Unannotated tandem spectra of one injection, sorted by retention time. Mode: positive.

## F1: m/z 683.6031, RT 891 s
| m/z | rel. int. |
|---|---|
| 125.021 | 9 |
| 135.118 | 4 |
| 171.030 | 4 |
| 207.093 | 4 |
| 321.251 | 4 |
| 401.210 | 3 |
| 401.265 | 100 |
| 402.271 | 29 |
| 403.280 | 9 |
| 573.443 | 4 |
| 573.487 | 11 |
| 574.478 | 5 |
| 681.394 | 4 |
| 681.507 | 76 |

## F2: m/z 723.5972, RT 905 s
| m/z | rel. int. |
|---|---|
| 93.068 | 8 |
| 96.086 | 8 |
| 137.136 | 9 |
| 148.998 | 48 |
| 183.042 | 8 |
| 361.275 | 40 |
| 445.291 | 100 |
| 446.300 | 40 |
| 447.293 | 9 |
| 465.214 | 8 |
| 467.254 | 9 |
| 573.492 | 8 |
| 575.508 | 16 |
| 595.467 | 8 |
| 597.467 | 10 |
| 597.506 | 13 |
| 663.536 | 11 |
| 685.442 | 8 |
| 721.455 | 9 |
| 721.541 | 37 |

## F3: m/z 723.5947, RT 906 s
| m/z | rel. int. |
|---|---|
| 95.039 | 3 |
| 109.099 | 2 |
| 123.118 | 2 |
| 148.999 | 12 |
| 231.179 | 3 |
| 245.229 | 3 |
| 361.270 | 32 |
| 362.282 | 5 |
| 385.271 | 5 |
| 443.248 | 2 |
| 445.244 | 4 |
| 445.292 | 100 |
| 446.296 | 24 |
| 447.303 | 3 |
| 595.469 | 5 |
| 597.496 | 5 |
| 598.495 | 4 |
| 663.518 | 3 |
| 664.531 | 4 |
| 685.441 | 3 |
| 721.531 | 7 |

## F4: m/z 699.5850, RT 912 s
| m/z | rel. int. |
|---|---|
| 133.100 | 57 |
| 137.134 | 77 |
| 337.269 | 100 |
| 641.512 | 68 |

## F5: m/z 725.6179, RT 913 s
| m/z | rel. int. |
|---|---|
| 149.000 | 70 |
| 343.238 | 34 |
| 363.289 | 39 |
| 473.198 | 33 |
| 575.490 | 37 |
| 597.479 | 100 |
| 685.430 | 68 |
| 722.587 | 37 |
| 723.516 | 56 |

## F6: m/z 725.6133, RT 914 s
| m/z | rel. int. |
|---|---|
| 90.976 | 16 |
| 95.084 | 18 |
| 148.997 | 70 |
| 165.089 | 19 |
| 301.203 | 20 |
| 363.288 | 100 |
| 364.291 | 15 |
| 437.154 | 13 |
| 453.161 | 13 |
| 467.259 | 27 |
| 575.513 | 21 |
| 597.486 | 36 |
| 598.484 | 14 |
| 613.467 | 19 |
| 665.560 | 35 |
| 685.441 | 14 |
| 723.495 | 17 |
| 723.544 | 42 |

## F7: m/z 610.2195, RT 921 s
| m/z | rel. int. |
|---|---|
| 149.043 | 15 |
| 167.055 | 31 |
| 168.054 | 9 |
| 221.082 | 14 |
| 225.044 | 9 |
| 227.040 | 5 |
| 239.096 | 67 |
| 240.097 | 17 |
| 241.087 | 8 |
| 266.996 | 10 |
| 268.980 | 10 |
| 281.053 | 13 |
| 285.011 | 52 |
| 286.013 | 8 |
| 287.011 | 7 |
| 299.061 | 60 |
| 300.069 | 11 |
| 301.058 | 9 |
| 303.024 | 16 |
| 344.977 | 9 |
| 355.072 | 100 |
| 356.070 | 42 |
| 357.066 | 31 |
| 373.082 | 5 |
| 415.033 | 15 |
| 418.998 | 24 |
| 420.002 | 8 |
| 420.993 | 9 |

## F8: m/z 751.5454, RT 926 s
| m/z | rel. int. |
|---|---|
| 125.020 | 5 |
| 165.093 | 5 |
| 325.217 | 5 |
| 401.264 | 55 |
| 402.279 | 5 |
| 403.279 | 13 |
| 623.501 | 8 |
| 683.410 | 6 |
| 683.522 | 100 |
| 684.517 | 27 |
| 685.512 | 7 |
| 709.379 | 14 |
| 711.384 | 11 |

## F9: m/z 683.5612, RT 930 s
| m/z | rel. int. |
|---|---|
| 125.020 | 4 |
| 401.267 | 100 |
| 402.270 | 20 |
| 403.282 | 8 |

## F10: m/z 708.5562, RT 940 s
| m/z | rel. int. |
|---|---|
| 95.087 | 6 |
| 134.981 | 53 |
| 189.160 | 5 |
| 383.144 | 7 |
| 439.200 | 28 |
| 440.202 | 16 |
| 448.240 | 5 |
| 451.214 | 11 |
| 495.265 | 100 |
| 496.270 | 24 |
| 497.278 | 6 |
| 551.248 | 5 |
| 551.329 | 92 |
| 552.329 | 30 |
| 553.337 | 6 |
| 573.476 | 11 |
| 574.491 | 6 |
| 575.497 | 10 |
| 576.499 | 5 |
| 595.468 | 41 |
| 596.479 | 13 |
| 597.473 | 17 |
| 607.387 | 59 |
| 608.393 | 35 |
| 609.407 | 10 |
| 663.453 | 54 |
| 664.461 | 22 |
| 665.460 | 5 |

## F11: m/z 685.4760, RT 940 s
| m/z | rel. int. |
|---|---|
| 401.265 | 100 |
| 620.427 | 63 |
| 683.546 | 63 |

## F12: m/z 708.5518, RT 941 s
| m/z | rel. int. |
|---|---|
| 134.982 | 11 |
| 383.140 | 3 |
| 439.204 | 21 |
| 440.207 | 6 |
| 495.266 | 90 |
| 496.268 | 32 |
| 497.271 | 7 |
| 551.223 | 3 |
| 551.326 | 100 |
| 552.331 | 38 |
| 553.328 | 5 |
| 595.474 | 5 |
| 597.483 | 3 |
| 607.393 | 67 |
| 608.393 | 31 |
| 609.406 | 7 |
| 610.398 | 2 |
| 663.391 | 4 |
| 663.454 | 39 |
| 664.456 | 20 |
| 665.460 | 4 |

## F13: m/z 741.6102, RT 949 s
| m/z | rel. int. |
|---|---|
| 299.195 | 37 |
| 379.280 | 100 |
| 380.290 | 38 |
| 465.235 | 50 |

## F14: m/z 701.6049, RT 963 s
| m/z | rel. int. |
|---|---|
| 145.021 | 65 |
| 339.291 | 100 |

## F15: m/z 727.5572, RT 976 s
| m/z | rel. int. |
|---|---|
| 125.019 | 6 |
| 148.998 | 4 |
| 181.083 | 4 |
| 301.216 | 4 |
| 323.200 | 6 |
| 377.266 | 68 |
| 377.431 | 4 |
| 378.272 | 22 |
| 395.182 | 4 |
| 451.220 | 7 |
| 473.205 | 6 |
| 619.489 | 8 |
| 659.421 | 7 |
| 659.522 | 100 |
| 660.523 | 29 |
| 661.527 | 10 |
| 685.438 | 13 |
| 686.441 | 4 |

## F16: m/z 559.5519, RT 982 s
| m/z | rel. int. |
|---|---|
| 148.976 | 84 |
| 503.299 | 100 |

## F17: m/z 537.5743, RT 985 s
| m/z | rel. int. |
|---|---|
| 191.069 | 4 |
| 193.085 | 3 |
| 256.265 | 9 |
| 281.297 | 16 |
| 282.278 | 100 |
| 283.260 | 6 |
| 283.289 | 20 |
| 284.291 | 7 |
| 299.306 | 8 |
| 300.307 | 5 |
| 311.286 | 6 |
| 381.798 | 3 |

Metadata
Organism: Homo sapiens and Solanum lycopersicum mixture
Acquired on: maXis
Study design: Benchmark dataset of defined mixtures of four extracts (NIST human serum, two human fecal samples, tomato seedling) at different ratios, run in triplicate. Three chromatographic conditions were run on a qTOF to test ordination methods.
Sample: extract: 70/30 methanol/water, SPE Oasis HLB; serum percent: 25; material: mixture of human serum (NIST SRM 1950), human fecal extracts and tomato seedling extract
Study: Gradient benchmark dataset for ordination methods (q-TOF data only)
